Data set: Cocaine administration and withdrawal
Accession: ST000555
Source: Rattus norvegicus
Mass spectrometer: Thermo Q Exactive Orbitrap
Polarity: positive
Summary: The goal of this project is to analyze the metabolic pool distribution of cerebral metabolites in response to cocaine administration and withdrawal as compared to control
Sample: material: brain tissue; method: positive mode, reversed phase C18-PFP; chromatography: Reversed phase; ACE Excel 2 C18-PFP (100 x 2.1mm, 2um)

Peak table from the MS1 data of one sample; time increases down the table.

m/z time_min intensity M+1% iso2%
338.2 4.98 6.7e4 - -
350.2 4.98 5.0e4 - -
194.2 4.98 4.8e4 - -
394.2 4.98 4.5e4 - -
238.1 4.98 3.6e4 - -
466.2 4.98 3.6e4 - -
196.8 4.99 1.4e5 - -
250.1 4.99 4.7e4 - -
304.1 5.00 4.2e4 - -
232.1 5.01 9.2e4 - -
264.0 5.01 9.0e4 - -
215.2 5.01 7.8e4 - -
269.1 5.01 5.6e4 - -
326.4 5.02 1.6e5 35 -
221.2 5.02 6.3e4 - -
318.2 5.02 3.6e4 - -
300.2 5.02 1.5e5 - -
258.0 5.02 1.1e5 - -
254.1 5.02 9.2e4 - -
294.2 5.02 7.5e4 - -
241.1 5.02 6.3e4 - -
237.2 5.02 4.8e4 - -
259.1 5.02 4.2e4 - -
337.2 5.02 4.0e4 - -
299.4 5.03 9.8e4 - -
332.1 5.03 7.9e4 - -
286.2 5.03 5.6e4 - -
271.2 5.05 9.8e4 - -
233.2 5.05 5.3e4 - -
469.4 5.05 4.0e4 - -
239.2 5.05 1.2e5 - -
216.2 5.05 9.3e4 - -
526.2 5.05 4.0e4 - -
533.5 5.05 3.4e4 - -
563.5 5.05 3.3e4 - -
389.2 5.06 6.8e4 37 -
333.2 5.06 5.4e4 - -
391.2 5.06 4.6e4 - -
373.2 5.06 3.5e4 - -
251.1 5.07 9.4e4 28 -
339.3 5.07 9.0e4 24 -
525.3 5.07 4.3e4 - -
554.2 5.08 3.9e4 - -
519.9 5.09 1.1e5 31 -
454.1 5.09 6.9e4 39 25
400.4 5.09 6.9e4 - -
268.5 5.09 6.4e4 - -
302.2 5.09 5.1e4 - -
459.3 5.09 3.9e4 - -
759.5 5.09 3.3e4 - -
570.2 5.10 1.1e5 37 -
244.1 5.10 1.1e5 - -
325.2 5.10 8.6e4 - -
341.3 5.10 7.3e4 - -
545.5 5.10 5.6e4 - -
539.5 5.10 5.6e4 - -
523.2 5.10 4.4e4 - -
503.3 5.10 3.6e4 - -
348.1 5.10 3.2e4 - -
426.4 5.10 6.8e4 - -
296.1 5.10 4.7e4 - -
538.2 5.10 3.2e4 - -
277.2 5.11 1.3e5 - -
276.1 5.11 5.0e4 - -
305.3 5.11 3.5e4 - -
228.4 5.12 1.2e5 - -
388.3 5.12 4.3e4 - -
369.3 5.12 3.2e4 - -
621.5 5.13 3.8e4 - -
351.2 5.13 3.7e4 - -
225.1 5.13 1.3e5 - -
243.2 5.13 8.4e4 - -
259.4 5.13 8.2e4 - -
265.2 5.13 7.8e4 - -
236.2 5.14 7.4e4 - -
344.1 5.14 6.6e4 - -
327.2 5.14 6.3e4 - -
377.1 5.14 6.2e4 - -
242.3 5.14 5.1e4 - -
423.1 5.14 4.5e4 - -
595.3 5.14 3.7e4 - -
455.4 5.14 3.6e4 - -
383.1 5.15 1.0e5 - -
378.0 5.15 9.8e4 - -
428.5 5.15 9.7e4 41 -
669.2 5.15 9.3e4 - -
384.1 5.15 6.4e4 36 -
322.4 5.15 5.9e4 - -
575.4 5.15 4.2e4 - -
88.2 5.15 4.2e4 - -
104.3 5.15 4.0e4 - -
598.2 5.15 3.8e4 - -
599.3 5.15 3.5e4 - -
466.2 5.15 5.9e4 - -
213.2 5.15 5.3e4 - -
382.3 5.15 4.1e4 - -
320.2 5.16 8.7e4 30 -
343.1 5.16 7.7e4 - -
574.2 5.16 5.3e4 - -
468.3 5.16 3.9e4 - -
482.3 5.16 3.6e4 - -
298.2 5.16 3.5e4 - -
650.0 5.16 3.4e4 - -
297.2 5.17 9.6e4 - -
294.1 5.17 7.9e4 - -
296.2 5.17 6.5e4 - -
626.1 5.17 4.1e4 - -
417.1 5.17 3.7e4 - -
105.1 5.17 6.0e4 - -
280.2 5.17 4.8e4 - -
387.3 5.17 3.8e4 - -
281.2 5.17 3.7e4 - -
642.2 5.18 1.1e5 44 -
440.3 5.18 3.9e4 - -
674.4 5.18 3.8e4 59 -
610.3 5.18 3.5e4 - -
644.4 5.18 3.3e4 - -
882.2 5.18 3.2e4 - -
596.4 5.18 3.2e4 - -
249.2 5.19 7.0e4 - -
533.6 5.19 4.9e4 - -
368.3 5.19 4.1e4 - -
431.4 5.19 3.9e4 - -
385.0 5.19 3.3e4 - -
95.6 5.19 3.2e4 - -
452.2 5.19 3.2e4 - -
456.3 5.20 9.2e4 44 -
193.2 5.20 3.4e4 - -
565.6 5.20 3.2e4 51 -
360.0 5.21 8.8e4 - -
365.2 5.21 4.4e4 - -
284.0 5.22 1.4e5 - -
314.1 5.22 1.4e5 - -
319.2 5.22 7.2e4 - -
315.1 5.22 4.9e4 - -
550.6 5.22 3.6e4 - -
268.1 5.22 8.1e4 - -
420.2 5.23 3.8e4 - -
463.3 5.23 3.4e4 - -
289.0 5.24 1.6e5 - -
329.3 5.24 1.3e5 - -
461.4 5.24 9.1e4 36 -
372.3 5.24 4.6e4 - -
422.2 5.24 4.5e4 - -
335.2 5.24 1.6e5 24 -
445.3 5.24 4.9e4 - -
881.8 5.24 4.6e4 - -
91.2 5.24 4.3e4 - -
392.2 5.24 3.7e4 - -
406.3 5.24 3.4e4 - -
219.2 5.25 6.0e4 - -
255.2 5.25 6.0e4 - -
591.0 5.25 5.2e4 - -
646.3 5.25 5.1e4 - -
647.4 5.25 4.9e4 59 -
301.3 5.26 1.3e5 - -
299.3 5.26 7.2e4 - -
684.3 5.26 4.4e4 - -
271.2 5.26 5.6e4 - -
274.2 5.26 5.4e4 - -
282.3 5.26 4.5e4 - -
338.3 5.26 3.7e4 - -
399.2 5.27 9.1e4 - -
538.2 5.27 6.6e4 - -
581.3 5.27 4.3e4 - -
552.1 5.27 4.1e4 - -
426.2 5.27 3.7e4 - -
469.9 5.27 3.6e4 - -
495.8 5.27 3.4e4 - -
558.0 5.28 3.6e4 - -
675.4 5.28 3.5e4 - -
340.1 5.29 9.2e4 - -
345.2 5.29 8.2e4 - -
341.2 5.29 3.9e4 - -
310.2 5.30 4.2e4 - -
619.6 5.30 3.8e4 - -
522.6 5.31 5.9e4 - -
516.5 5.31 3.5e4 - -
663.6 5.31 3.3e4 - -
273.1 5.31 5.7e4 - -
371.2 5.31 4.0e4 - -
295.3 5.32 4.9e4 - -
689.4 5.32 3.6e4 - -
621.7 5.32 3.4e4 - -
403.1 5.32 3.4e4 - -
907.9 5.32 3.3e4 - -
596.6 5.32 3.2e4 - -
257.0 5.33 7.3e4 - -
718.1 5.33 6.8e4 - -
253.2 5.33 6.3e4 - -
264.1 5.33 4.2e4 - -
608.3 5.33 6.1e4 62 -
662.3 5.33 5.5e4 - -
489.5 5.33 4.2e4 - -
642.2 5.33 3.4e4 - -
550.8 5.34 1.2e5 48 -
309.3 5.34 5.9e4 - -
479.7 5.34 3.4e4 - -
312.3 5.35 5.9e4 - -
488.3 5.35 5.7e4 - -
